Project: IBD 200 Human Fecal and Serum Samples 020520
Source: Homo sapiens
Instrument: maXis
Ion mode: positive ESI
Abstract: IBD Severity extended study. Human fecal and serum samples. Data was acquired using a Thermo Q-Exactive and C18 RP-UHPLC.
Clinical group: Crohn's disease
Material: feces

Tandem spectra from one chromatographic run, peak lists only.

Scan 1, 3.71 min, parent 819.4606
89.0600 : 6; 133.0852 : 18; 177.1146 : 11; 189.1122 : 6; 819.4558 : 1000

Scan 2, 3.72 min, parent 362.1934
84.0817 : 156; 89.0612 : 289; 120.0802 : 200; 129.1028 : 228; 133.0837 : 143; 136.0788 : 170; 155.1134 : 165; 173.1270 : 257;
226.1205 : 141; 302.8852 : 204; 323.0507 : 137; 326.1399 : 143; 359.6847 : 170; 362.1958 : 1000

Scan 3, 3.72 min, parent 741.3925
120.0805 : 22; 136.0755 : 25; 167.0899 : 23; 227.0972 : 21; 229.1608 : 32; 348.1456 : 22; 383.2277 : 22; 418.7218 : 22;
513.2695 : 21; 515.2703 : 22; 741.3875 : 1000

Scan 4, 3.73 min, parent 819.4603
89.0608 : 10; 133.0850 : 32; 136.0763 : 11; 181.0943 : 8; 227.0998 : 10; 429.2147 : 7; 556.3187 : 7; 644.0117 : 7;
798.5041 : 13; 817.3965 : 8; 819.4553 : 1000

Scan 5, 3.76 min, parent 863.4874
133.0853 : 16; 140.0226 : 5; 145.0878 : 7; 177.1105 : 16; 179.1222 : 7; 221.1372 : 5; 225.0815 : 6; 559.2509 : 29;
562.0173 : 5; 660.3060 : 6; 842.5153 : 6; 860.4013 : 9; 861.4389 : 8; 863.4822 : 1000

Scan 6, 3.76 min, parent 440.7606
89.0614 : 538; 133.0871 : 1000; 177.1115 : 272; 217.1062 : 139; 261.1319 : 229; 305.1587 : 205; 349.1842 : 445; 361.1829 : 145;
393.2118 : 324; 394.2111 : 124; 405.2043 : 202; 418.2137 : 287; 418.7182 : 109; 437.2384 : 252

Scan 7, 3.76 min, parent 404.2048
85.0385 : 33; 86.0965 : 56; 89.0601 : 41; 133.0881 : 32; 136.0750 : 35; 173.1262 : 57; 186.0894 : 29; 188.0688 : 34;
248.1213 : 70; 286.0654 : 40; 391.1887 : 32; 401.1958 : 33; 402.1937 : 35; 404.2026 : 1000

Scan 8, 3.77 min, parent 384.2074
89.0598 : 114; 107.0490 : 52; 110.0666 : 46; 120.0818 : 130; 129.1025 : 46; 131.0752 : 45; 133.0881 : 102; 134.0868 : 51;
297.0547 : 57; 347.2213 : 76; 381.7007 : 81; 384.2043 : 1000

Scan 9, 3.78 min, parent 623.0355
331.9557 : 75; 393.9724 : 81; 415.9717 : 72; 455.9895 : 85; 475.9922 : 100; 477.9911 : 253; 540.0077 : 713; 541.0067 : 61;
558.0195 : 178; 623.0320 : 1000

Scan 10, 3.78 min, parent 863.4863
126.0583 : 15; 133.0852 : 15; 644.0015 : 25; 748.4953 : 15; 834.8766 : 14; 842.5108 : 16; 861.4099 : 19; 863.4837 : 1000

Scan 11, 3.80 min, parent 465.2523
89.0595 : 32; 133.0874 : 22; 305.1570 : 9; 349.1839 : 20; 393.2092 : 21; 405.2080 : 10; 437.2397 : 16; 440.2291 : 7;
449.2364 : 19; 462.2408 : 132; 462.7415 : 96; 463.2423 : 24; 463.7416 : 7; 465.2490 : 1000

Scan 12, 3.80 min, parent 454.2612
89.0597 : 699; 133.0867 : 1000; 144.0771 : 162; 145.0882 : 139; 177.1122 : 354; 217.1058 : 135; 305.1564 : 289; 349.1875 : 374;
361.1853 : 182; 393.2108 : 516; 394.2137 : 133; 405.2071 : 212; 437.2362 : 403; 449.2364 : 264

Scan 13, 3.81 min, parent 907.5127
89.0597 : 14; 427.2517 : 14; 441.2465 : 12; 473.1812 : 11; 550.9962 : 11; 903.5558 : 16; 904.5439 : 11; 907.5090 : 1000

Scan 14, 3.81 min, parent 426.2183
86.0966 : 63; 89.0579 : 66; 101.9380 : 35; 120.0821 : 67; 133.0864 : 81; 201.1270 : 79; 210.0235 : 46; 226.1359 : 42;
234.1285 : 74; 253.0641 : 57; 303.1491 : 42; 347.1732 : 39; 392.1611 : 33; 426.2152 : 1000

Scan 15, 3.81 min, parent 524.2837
86.0946 : 28; 89.0595 : 50; 133.0863 : 55; 136.0749 : 37; 177.1141 : 38; 201.1231 : 33; 245.1876 : 66; 251.1048 : 36;
279.0970 : 53; 465.2435 : 30; 521.2712 : 64; 521.7673 : 42; 522.2634 : 42; 524.2796 : 1000

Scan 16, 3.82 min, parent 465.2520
89.0599 : 51; 131.0721 : 12; 133.0861 : 51; 144.0771 : 14; 177.1116 : 18; 350.1892 : 13; 361.1849 : 11; 393.2113 : 17;
405.2059 : 11; 437.2323 : 10; 462.2415 : 112; 462.7430 : 55; 463.2463 : 38; 465.2493 : 1000

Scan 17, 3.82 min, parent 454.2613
89.0599 : 808; 101.0587 : 191; 133.0873 : 1000; 144.0790 : 188; 166.0871 : 201; 229.1541 : 226; 261.1343 : 342; 305.1577 : 270;
349.1871 : 431; 361.1854 : 210; 393.2089 : 407; 405.2145 : 344; 437.2358 : 424; 449.2307 : 247

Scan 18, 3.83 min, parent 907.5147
554.1323 : 22; 728.1949 : 32; 903.7103 : 22; 907.5078 : 1000

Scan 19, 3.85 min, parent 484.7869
89.0595 : 833; 131.0703 : 272; 133.0864 : 1000; 166.0887 : 328; 177.1111 : 927; 261.1265 : 372; 305.1594 : 506; 349.1811 : 488;
393.2098 : 606; 405.2061 : 272; 437.2363 : 543; 449.2328 : 510; 481.2566 : 686; 483.2318 : 296

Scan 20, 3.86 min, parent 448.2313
72.0814 : 43; 86.0973 : 35; 89.0600 : 44; 120.0810 : 26; 156.0780 : 28; 177.1101 : 51; 182.0795 : 33; 189.0851 : 34;
303.1317 : 27; 327.1341 : 27; 393.2219 : 30; 445.2106 : 68; 445.7236 : 44; 448.2273 : 1000

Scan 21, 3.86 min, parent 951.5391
133.0872 : 52; 951.5334 : 1000

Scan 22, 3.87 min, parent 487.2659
89.0597 : 109; 101.0603 : 20; 133.0867 : 163; 145.0859 : 12; 177.1134 : 43; 221.1412 : 13; 305.1603 : 11; 393.2140 : 17;
449.2369 : 16; 481.2625 : 15; 484.2548 : 81; 484.7527 : 47; 485.2587 : 26; 487.2622 : 1000

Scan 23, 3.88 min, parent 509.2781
89.0590 : 20; 133.0864 : 34; 177.1107 : 15; 305.1553 : 9; 349.1880 : 7; 393.2135 : 14; 437.2377 : 15; 481.2614 : 7;
493.2599 : 7; 506.2665 : 75; 506.7682 : 52; 507.2698 : 12; 507.7742 : 9; 509.2750 : 1000

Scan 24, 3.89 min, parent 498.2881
89.0596 : 538; 133.0863 : 1000; 177.1114 : 318; 180.0996 : 176; 229.1570 : 187; 303.1714 : 322; 305.1553 : 174; 349.1820 : 207;
393.2056 : 255; 437.2360 : 365; 449.2352 : 253; 481.2647 : 357; 482.2685 : 172; 493.2603 : 253

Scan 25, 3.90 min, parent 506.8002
86.0964 : 138; 89.0586 : 650; 133.0861 : 1000; 177.1116 : 577; 277.1526 : 134; 279.1770 : 153; 318.1779 : 152; 349.1909 : 134;
393.2104 : 303; 405.2115 : 207; 449.2307 : 212; 450.2359 : 163; 470.2388 : 250; 493.2567 : 172

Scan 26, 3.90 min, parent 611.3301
89.0598 : 86; 133.0862 : 188; 137.0623 : 24; 177.1107 : 35; 229.1292 : 31; 264.1408 : 28; 287.1472 : 36; 349.1835 : 31;
375.2026 : 34; 481.2658 : 34; 608.3156 : 107; 608.8091 : 48; 609.3370 : 34; 611.3240 : 1000

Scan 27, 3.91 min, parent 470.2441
89.0599 : 56; 133.0851 : 65; 180.1045 : 34; 290.1413 : 42; 295.1664 : 48; 303.1523 : 32; 344.1465 : 33; 348.1377 : 32;
356.1155 : 43; 391.1957 : 62; 419.7020 : 30; 467.7290 : 51; 468.2332 : 49; 470.2421 : 1000

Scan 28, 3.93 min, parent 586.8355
89.0603 : 508; 99.0436 : 87; 133.0857 : 1000; 155.0682 : 136; 177.1140 : 401; 217.1008 : 108; 221.1413 : 94; 239.1510 : 127;
243.1246 : 116; 287.1494 : 121; 331.1820 : 142; 437.2329 : 72; 481.2612 : 77; 578.3172 : 85

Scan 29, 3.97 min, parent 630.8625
89.0596 : 675; 133.0856 : 1000; 175.0945 : 134; 177.1139 : 314; 221.1381 : 146; 239.1498 : 130; 261.1302 : 174; 305.1597 : 265;
349.1804 : 163; 393.2093 : 165; 437.2378 : 267; 481.2591 : 171; 622.3478 : 163; 622.8448 : 135

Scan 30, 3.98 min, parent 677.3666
89.0606 : 29; 133.0866 : 91; 177.1117 : 50; 261.1280 : 36; 305.1572 : 68; 349.1892 : 27; 393.2065 : 28; 437.2329 : 41;
481.2674 : 26; 674.3569 : 126; 674.8540 : 66; 675.3514 : 25; 675.8566 : 31; 677.3645 : 1000

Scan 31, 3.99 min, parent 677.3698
89.0631 : 32; 133.0860 : 190; 177.1113 : 63; 229.1573 : 36; 232.1310 : 42; 261.1306 : 46; 331.1735 : 43; 393.2082 : 33;
525.2872 : 27; 666.8767 : 36; 674.3541 : 164; 674.8568 : 65; 675.3577 : 55; 677.3640 : 1000

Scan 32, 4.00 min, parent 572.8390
89.0606 : 866; 133.0865 : 598; 136.0760 : 397; 177.1139 : 1000; 188.1030 : 363; 215.1399 : 866; 229.1583 : 961; 349.1797 : 486;
393.2071 : 447; 437.2474 : 525; 481.2608 : 547; 525.2931 : 564; 541.2587 : 358; 570.3234 : 363

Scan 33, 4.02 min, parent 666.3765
89.0599 : 707; 133.0865 : 1000; 155.0696 : 193; 177.1117 : 433; 261.1355 : 167; 287.1516 : 166; 305.1559 : 281; 349.1808 : 216;
393.2129 : 219; 437.2385 : 312; 525.2895 : 145; 633.3367 : 187; 633.8416 : 228; 663.3416 : 175

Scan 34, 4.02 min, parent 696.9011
89.0601 : 535; 133.0863 : 1000; 155.0711 : 143; 175.0996 : 160; 177.1123 : 475; 221.1383 : 189; 243.1232 : 147; 261.1315 : 300;
287.1434 : 139; 375.2025 : 154; 393.2119 : 159; 437.2376 : 188; 481.2679 : 205; 688.3839 : 267

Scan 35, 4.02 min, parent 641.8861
89.0600 : 717; 131.0701 : 333; 133.0865 : 1000; 175.0966 : 209; 177.1118 : 688; 217.1057 : 173; 243.1241 : 343; 261.1299 : 315;
283.1808 : 217; 305.1565 : 332; 349.1829 : 387; 437.2383 : 274; 481.2617 : 358; 525.2891 : 228

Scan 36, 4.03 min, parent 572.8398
87.0464 : 210; 89.0599 : 527; 120.0856 : 149; 131.0703 : 240; 133.0862 : 1000; 145.0853 : 294; 177.1110 : 605; 256.0936 : 139;
263.1362 : 174; 303.1732 : 164; 329.1506 : 185; 491.1712 : 155; 525.2834 : 147; 551.2379 : 141

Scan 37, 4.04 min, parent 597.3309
87.0459 : 48; 89.0591 : 112; 124.0798 : 47; 133.0862 : 210; 188.1033 : 77; 199.1800 : 63; 221.1391 : 65; 229.1558 : 59;
245.1254 : 49; 437.2340 : 80; 525.3027 : 53; 594.3199 : 71; 595.3160 : 162; 597.3292 : 1000

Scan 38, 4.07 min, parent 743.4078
87.0461 : 45; 89.0603 : 138; 133.0867 : 162; 155.0704 : 51; 177.1120 : 65; 305.1565 : 55; 415.2553 : 44; 437.2363 : 69;
525.2891 : 53; 732.4182 : 68; 740.3877 : 126; 740.9047 : 75; 741.3956 : 55; 743.4005 : 1000

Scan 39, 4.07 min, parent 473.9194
89.0585 : 242; 120.0828 : 245; 133.0847 : 248; 182.0924 : 180; 229.1557 : 610; 261.1342 : 150; 283.1478 : 105; 305.1520 : 115;
347.1689 : 256; 349.1853 : 159; 437.2352 : 291; 471.9124 : 206; 472.2487 : 369; 473.9145 : 1000

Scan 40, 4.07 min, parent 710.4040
89.0600 : 456; 133.0863 : 1000; 177.1111 : 302; 221.1370 : 119; 243.1279 : 118; 305.1594 : 176; 331.1785 : 134; 375.2002 : 127;
437.2354 : 266; 481.2634 : 181; 677.3637 : 153; 677.8621 : 186; 707.3715 : 192; 707.8684 : 135

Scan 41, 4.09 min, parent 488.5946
89.0595 : 174; 133.0856 : 83; 142.9386 : 100; 177.1133 : 115; 229.1578 : 147; 261.1330 : 74; 263.1388 : 94; 349.1849 : 125;
393.2087 : 86; 437.2396 : 136; 481.2673 : 138; 486.5875 : 218; 486.9236 : 194; 488.5910 : 1000

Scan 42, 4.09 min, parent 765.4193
89.0608 : 139; 131.0732 : 45; 133.0859 : 184; 177.1128 : 84; 221.1382 : 54; 481.2599 : 55; 525.2936 : 46; 734.2780 : 73;
735.2747 : 51; 754.4066 : 51; 762.4027 : 47; 762.9089 : 74; 763.4127 : 72; 765.4180 : 1000

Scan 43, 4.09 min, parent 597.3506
86.0952 : 94; 89.0599 : 102; 136.0769 : 139; 180.1062 : 61; 229.1546 : 92; 301.1577 : 69; 303.1726 : 99; 325.1500 : 57;
463.1216 : 56; 470.1854 : 90; 560.8062 : 61; 563.2828 : 59; 595.3087 : 112; 597.3425 : 1000

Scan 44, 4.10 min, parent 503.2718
89.0610 : 144; 133.0854 : 213; 199.0987 : 80; 243.1181 : 86; 303.1731 : 75; 349.1776 : 90; 393.2064 : 77; 437.2340 : 260;
470.7647 : 74; 481.2655 : 168; 492.2404 : 93; 501.2589 : 334; 501.6020 : 137; 503.2661 : 1000

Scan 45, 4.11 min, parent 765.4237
89.0609 : 117; 133.0867 : 387; 177.1127 : 251; 221.1410 : 54; 239.1496 : 63; 265.1622 : 59; 371.2321 : 74; 393.2083 : 66;
463.2581 : 82; 734.2733 : 56; 762.4118 : 154; 762.9068 : 174; 762.9553 : 66; 765.4183 : 1000

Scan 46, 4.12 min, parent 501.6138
89.0591 : 1000; 133.0872 : 414; 166.0889 : 144; 177.1106 : 290; 217.1069 : 271; 261.1342 : 133; 288.1416 : 176; 305.1553 : 144;
349.1822 : 219; 393.2110 : 373; 419.2270 : 133; 437.2315 : 423; 438.2368 : 206; 481.2618 : 384

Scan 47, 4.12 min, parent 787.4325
89.0613 : 88; 133.0865 : 217; 177.1110 : 131; 305.1615 : 62; 349.1794 : 64; 393.2105 : 73; 569.3223 : 64; 721.3912 : 89;
776.9329 : 60; 777.4374 : 63; 784.4155 : 68; 784.9316 : 199; 785.4459 : 87; 787.4287 : 1000

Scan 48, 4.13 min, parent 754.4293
89.0605 : 368; 133.0864 : 1000; 175.0976 : 115; 177.1114 : 449; 305.1630 : 159; 371.2312 : 119; 393.2086 : 185; 437.2379 : 261;
481.2618 : 129; 525.2882 : 177; 570.3198 : 105; 721.9104 : 109; 751.3976 : 118; 754.4280 : 124

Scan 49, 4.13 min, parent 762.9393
89.0598 : 346; 133.0858 : 1000; 177.1120 : 641; 221.1373 : 294; 305.1617 : 175; 327.2002 : 311; 371.2317 : 147; 393.2150 : 226;
437.2309 : 153; 463.2557 : 191; 503.3023 : 142; 569.3188 : 144; 754.4258 : 463; 754.9274 : 449

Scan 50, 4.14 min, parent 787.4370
89.0600 : 177; 133.0853 : 217; 177.1097 : 183; 221.1391 : 69; 265.1658 : 60; 283.1757 : 58; 349.1798 : 56; 776.4351 : 85;
776.9365 : 56; 784.4149 : 74; 784.9456 : 93; 785.4203 : 79; 785.4570 : 66; 787.4282 : 1000

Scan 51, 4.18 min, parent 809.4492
89.0607 : 132; 133.0865 : 249; 177.1135 : 83; 219.1210 : 47; 349.1828 : 53; 415.2514 : 48; 463.2515 : 45; 481.2788 : 51;
569.3094 : 46; 798.4536 : 69; 806.9384 : 117; 807.4764 : 86; 807.9467 : 52; 809.4414 : 1000

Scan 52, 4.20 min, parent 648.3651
89.0611 : 73; 133.0876 : 133; 144.0781 : 98; 166.0924 : 100; 177.1149 : 96; 188.1089 : 25; 210.1199 : 37; 221.1422 : 27;
232.1299 : 30; 254.1450 : 34; 645.3517 : 24; 645.8585 : 58; 646.3751 : 34; 648.3678 : 1000

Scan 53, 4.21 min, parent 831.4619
89.0602 : 108; 131.0713 : 63; 133.0867 : 148; 177.1187 : 125; 211.0993 : 66; 243.1257 : 67; 375.2071 : 65; 613.3495 : 84;
821.4856 : 71; 828.4888 : 82; 828.9630 : 147; 829.0459 : 72; 829.4954 : 72; 831.4670 : 1000

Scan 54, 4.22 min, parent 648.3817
89.0615 : 249; 102.0690 : 113; 124.0849 : 86; 133.0882 : 458; 144.0817 : 76; 155.1026 : 159; 175.1019 : 76; 177.1161 : 198;
188.1098 : 51; 199.1335 : 64; 221.1432 : 174; 243.1568 : 92; 265.1694 : 60; 648.3734 : 1000

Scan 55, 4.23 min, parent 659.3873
89.0622 : 325; 131.0735 : 211; 133.0892 : 1000; 134.0916 : 127; 144.0809 : 399; 166.0937 : 615; 177.1141 : 332; 188.1084 : 268;
199.1278 : 104; 210.1223 : 137; 221.1476 : 189; 276.1623 : 108; 656.3698 : 89; 657.3284 : 182

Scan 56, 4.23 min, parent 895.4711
187.1118 : 1000; 188.1137 : 104; 298.1506 : 128; 316.1536 : 575; 317.1603 : 104; 428.2294 : 125; 486.2682 : 90; 649.3259 : 67;
755.4365 : 81; 802.4319 : 128; 802.9225 : 72; 803.4348 : 67; 893.1686 : 72; 895.4763 : 285

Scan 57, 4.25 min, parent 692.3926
89.0612 : 103; 133.0882 : 171; 144.0791 : 64; 166.0919 : 97; 177.1138 : 87; 188.1055 : 92; 210.1197 : 85; 221.1417 : 37;
232.1312 : 54; 435.2323 : 29; 681.3913 : 30; 689.9121 : 60; 690.4174 : 65; 692.3931 : 1000

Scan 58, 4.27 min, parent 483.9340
89.0592 : 73; 133.0847 : 140; 144.0770 : 82; 166.0904 : 111; 177.1112 : 44; 178.1153 : 52; 188.1045 : 74; 210.1151 : 58;
254.1415 : 41; 417.2197 : 36; 481.2753 : 38; 481.9257 : 328; 482.2591 : 218; 483.9305 : 1000

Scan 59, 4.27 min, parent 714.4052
89.0600 : 50; 133.0872 : 83; 144.0773 : 51; 166.0911 : 67; 177.1104 : 56; 188.1071 : 48; 210.1167 : 42; 221.1418 : 26;
254.1508 : 32; 703.4087 : 45; 711.3783 : 29; 711.9252 : 109; 712.4332 : 52; 714.4034 : 1000

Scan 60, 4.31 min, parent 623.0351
331.9555 : 46; 351.9634 : 41; 393.9702 : 138; 413.9783 : 98; 415.9724 : 88; 455.9882 : 101; 466.2354 : 41; 475.9941 : 164;
477.9877 : 300; 540.0061 : 802; 541.0074 : 127; 558.0178 : 240; 559.0160 : 43; 623.0322 : 1000
